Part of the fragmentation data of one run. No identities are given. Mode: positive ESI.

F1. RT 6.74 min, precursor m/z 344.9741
[250.9590, 6]
[285.0713, 7]
[299.0476, 4]
[326.2266, 19]
[327.0894, 100]
[328.0559, 10]
[328.9950, 15]

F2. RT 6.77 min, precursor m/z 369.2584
[165.0122, 22]
[195.0148, 20]
[209.0137, 26]
[241.1323, 6]
[247.1113, 7]
[255.0927, 86]
[267.0957, 5]
[275.1034, 5]
[277.1125, 7]
[281.0025, 15]
[299.1156, 100]
[309.1094, 6]
[323.1076, 6]
[327.0663, 11]
[333.1891, 4]
[351.1271, 45]
[352.1154, 10]

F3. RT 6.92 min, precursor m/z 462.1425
[367.8626, 12]
[402.1546, 7]
[402.9623, 6]
[416.1369, 5]
[418.2402, 9]
[420.9744, 15]
[427.1628, 27]
[432.2208, 9]
[444.1981, 68]
[445.0977, 100]
[453.0623, 5]
[453.7973, 6]

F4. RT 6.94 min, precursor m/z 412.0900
[298.1291, 13]
[309.2025, 6]
[311.2955, 6]
[323.1362, 42]
[329.9838, 36]
[337.2662, 19]
[340.9080, 6]
[342.2006, 7]
[352.1801, 7]
[366.2260, 14]
[368.1501, 20]
[369.3277, 8]
[370.4206, 6]
[371.1028, 7]
[376.2379, 11]
[377.1583, 11]
[384.3166, 8]
[393.3550, 16]
[394.1834, 100]
[395.1143, 72]
[402.8424, 7]
[403.9395, 6]

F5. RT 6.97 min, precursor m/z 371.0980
[241.1548, 5]
[259.1442, 11]
[300.1323, 5]
[301.1036, 6]
[353.1727, 27]
[354.1177, 5]
[355.0511, 100]

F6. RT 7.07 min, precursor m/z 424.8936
[158.9060, 100]
[311.0686, 15]
[330.8155, 9]
[369.3117, 4]
[379.1767, 7]
[380.2524, 5]
[381.1914, 6]
[382.3938, 5]
[383.8922, 7]
[389.2139, 9]
[395.2566, 7]
[406.1665, 31]
[407.1395, 90]
[408.2128, 13]
[415.8503, 7]
[416.8090, 6]

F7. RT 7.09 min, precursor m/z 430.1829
[119.0333, 7]
[120.0191, 4]
[318.9079, 19]
[319.8905, 4]
[320.8847, 36]
[341.0912, 6]
[341.9972, 20]
[412.1418, 11]
[413.1508, 100]

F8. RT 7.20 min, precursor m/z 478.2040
[343.9674, 7]
[364.1189, 7]
[383.9018, 13]
[418.1758, 9]
[436.8433, 100]
[437.8398, 8]
[442.2768, 5]
[443.2020, 14]
[447.3065, 7]
[448.1674, 28]
[450.1738, 6]
[454.8245, 18]
[460.1197, 90]
[461.1841, 57]
[461.8958, 18]
[469.0006, 8]

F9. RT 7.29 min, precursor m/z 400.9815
[195.0753, 6]
[213.1028, 7]
[227.1101, 10]
[281.1605, 19]
[283.2681, 7]
[287.0961, 9]
[299.1676, 8]
[300.2034, 8]
[301.1714, 11]
[327.2254, 9]
[341.1718, 8]
[354.2081, 6]
[355.2444, 17]
[360.1030, 7]
[365.2094, 12]
[371.1927, 34]
[382.2832, 15]
[383.1813, 100]
[384.1488, 24]
[385.9323, 22]
[391.9412, 10]
[392.7379, 8]

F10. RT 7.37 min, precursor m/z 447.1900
[119.0274, 46]
[120.0335, 23]
[121.0824, 6]
[174.8086, 6]
[279.0329, 7]
[281.1122, 8]
[296.1089, 6]
[297.1576, 6]
[327.1091, 9]
[332.9917, 7]
[401.0684, 8]
[403.1375, 8]
[405.9651, 9]
[411.2247, 11]
[417.2202, 15]
[419.1256, 6]
[428.2822, 6]
[429.1802, 100]
[430.1334, 26]
[431.0699, 92]
[438.5060, 7]
[447.1940, 12]

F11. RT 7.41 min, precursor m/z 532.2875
[363.1844, 7]
[391.3657, 9]
[412.1445, 10]
[418.2306, 12]
[419.2472, 12]
[445.2781, 27]
[471.2220, 8]
[472.1705, 19]
[473.1937, 8]
[486.4738, 11]
[490.9799, 9]
[496.1100, 7]
[497.3204, 18]
[501.1032, 13]
[502.3905, 23]
[504.2375, 19]
[513.5023, 10]
[514.3617, 100]
[515.2894, 65]
[516.1206, 10]
[523.5615, 22]
[532.2902, 28]

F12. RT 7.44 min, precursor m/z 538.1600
[281.0700, 5]
[283.0518, 9]
[477.9934, 9]
[496.8634, 7]
[505.1157, 31]
[519.2955, 5]
[520.1634, 41]
[521.1349, 100]
[521.9745, 7]
[529.5281, 4]
[538.1611, 6]

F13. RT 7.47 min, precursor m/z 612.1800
[283.1264, 4]
[355.0379, 55]
[356.1283, 35]
[357.0263, 100]
[371.0809, 5]
[373.0256, 6]
[498.1452, 16]
[499.1983, 6]
[570.8985, 8]
[577.2975, 5]
[579.0897, 8]
[594.1132, 34]
[595.1071, 38]
[595.9777, 11]
[600.8966, 15]
[603.2000, 5]
[603.9426, 4]

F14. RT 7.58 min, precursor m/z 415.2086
[119.0385, 100]
[126.9821, 8]
[133.0316, 6]
[277.0706, 8]
[279.1008, 4]
[295.0493, 27]
[397.1714, 16]
[398.2049, 4]

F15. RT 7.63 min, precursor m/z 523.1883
[438.2051, 9]
[443.1683, 8]
[467.1562, 14]
[479.3269, 5]
[481.9044, 5]
[488.1519, 17]
[493.2137, 4]
[504.4377, 11]
[505.2448, 42]
[506.1669, 100]
[514.0877, 4]

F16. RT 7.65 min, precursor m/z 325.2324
[165.0367, 5]
[209.0875, 10]
[211.0930, 40]
[255.1216, 100]
[265.1697, 5]
[269.1397, 6]
[279.1472, 16]
[281.1285, 4]
[297.1266, 4]
[307.1342, 51]
[308.1426, 11]

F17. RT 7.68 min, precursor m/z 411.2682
[133.0676, 5]
[233.1448, 6]
[261.1377, 5]
[265.1193, 14]
[279.1113, 7]
[307.3225, 6]
[317.1259, 9]
[321.2348, 6]
[327.9555, 5]
[337.2308, 8]
[351.2641, 13]
[355.3173, 8]
[365.1836, 51]
[367.1487, 9]
[369.1178, 14]
[370.0155, 7]
[375.1472, 11]
[376.1276, 5]
[383.0856, 10]
[393.1657, 100]
[394.1223, 30]
[402.0986, 8]

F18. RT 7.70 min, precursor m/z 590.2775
[499.1569, 7]
[517.1357, 5]
[537.0979, 4]
[546.4689, 4]
[555.1616, 30]
[572.2108, 24]
[573.0933, 100]
[581.1404, 4]
[581.7562, 4]

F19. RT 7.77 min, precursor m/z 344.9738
[241.0280, 8]
[285.1672, 5]
[298.9662, 6]
[309.0904, 8]
[326.1106, 14]
[327.1363, 100]
[328.1290, 12]
[328.9543, 8]

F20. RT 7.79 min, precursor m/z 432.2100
[119.0301, 70]
[119.9953, 38]
[133.0695, 6]
[135.0011, 8]
[251.1523, 7]
[252.1428, 14]
[279.1584, 25]
[280.1188, 37]
[311.1557, 9]
[312.1466, 16]
[318.8577, 10]
[319.9268, 7]
[320.8894, 56]
[322.0273, 7]
[322.8592, 31]
[344.0090, 10]
[374.1755, 12]
[396.1543, 6]
[402.1737, 8]
[414.1867, 100]
[415.1946, 82]
[423.8741, 8]

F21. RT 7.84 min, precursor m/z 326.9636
[133.0830, 4]
[233.0883, 11]
[250.9771, 37]
[253.1662, 5]
[256.2119, 4]
[257.0675, 13]
[271.0461, 4]
[281.1514, 17]
[291.1577, 5]
[297.1187, 5]
[308.1480, 8]
[309.1226, 100]
[310.1206, 5]

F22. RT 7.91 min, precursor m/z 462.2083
[444.1707, 20]
[445.1631, 100]

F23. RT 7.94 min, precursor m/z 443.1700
[119.0239, 59]
[132.9792, 17]
[158.8997, 15]
[162.9542, 5]
[279.0945, 22]
[291.0268, 11]
[293.0457, 25]
[309.0629, 59]
[323.1393, 4]
[383.2594, 9]
[397.2220, 6]
[401.8238, 12]
[413.2070, 30]
[424.4442, 7]
[425.1721, 100]
[426.1410, 9]
[433.8604, 4]
[434.8385, 6]

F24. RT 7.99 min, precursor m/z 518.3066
[377.3069, 10]
[404.1746, 11]
[418.2327, 9]
[424.2306, 10]
[431.2401, 21]
[442.2032, 53]
[443.3531, 9]
[445.2426, 16]
[455.2738, 12]
[459.2914, 11]
[472.2631, 9]
[473.1621, 8]
[474.2243, 8]
[477.0256, 11]
[477.9109, 20]
[483.3146, 32]
[488.3444, 15]
[500.2089, 79]
[501.1866, 100]
[507.2166, 18]
[509.1914, 12]
[509.9850, 15]

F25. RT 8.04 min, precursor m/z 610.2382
[280.9753, 5]
[322.2336, 5]
[355.0259, 100]
[371.0652, 6]
[425.2777, 16]
[432.1492, 8]
[481.1859, 79]
[535.1545, 5]
[577.1374, 4]
[592.3125, 20]
[593.1329, 14]

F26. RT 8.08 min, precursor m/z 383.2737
[165.0539, 28]
[209.0503, 25]
[247.1202, 11]
[269.1414, 100]
[313.1617, 47]
[337.1871, 6]
[365.1530, 4]

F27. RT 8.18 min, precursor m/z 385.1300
[220.8965, 11]
[269.0925, 6]
[270.1110, 12]
[302.9694, 100]
[314.1323, 7]
[367.1611, 6]

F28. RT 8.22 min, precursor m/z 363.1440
[99.1208, 6]
[149.0269, 5]
[247.1701, 18]
[269.1181, 5]
[281.0414, 6]
[293.1672, 10]
[303.1351, 6]
[307.1100, 76]
[317.2227, 12]
[319.2702, 6]
[321.1974, 4]
[327.0680, 36]
[328.2214, 5]
[329.0188, 6]
[335.2164, 7]
[345.1227, 100]
[346.0876, 14]

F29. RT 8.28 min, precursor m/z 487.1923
[119.0260, 100]
[251.1103, 4]
[351.1201, 6]
[441.1650, 6]
[443.1884, 4]
[451.3387, 5]
[469.2005, 43]
[470.2748, 7]
[478.5228, 5]

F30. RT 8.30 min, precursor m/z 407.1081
[242.9264, 6]
[325.0076, 100]
[337.2236, 6]
[361.1936, 5]
[371.0369, 6]
[389.1068, 40]
[390.0988, 7]
[398.1384, 8]
[407.1034, 27]

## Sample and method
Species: Homo sapiens
Mass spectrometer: LTQ Orbitrap Velos
Preparation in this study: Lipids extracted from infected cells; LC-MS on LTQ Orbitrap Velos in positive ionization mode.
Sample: dose: MOI 5; time: 0 h post-infection; strain: 2B4; method: lipidomics, positive ionization, LTQ Orbitrap Velos; treatment: mock infection; material: cells
Data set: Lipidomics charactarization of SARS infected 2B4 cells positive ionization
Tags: proteomics
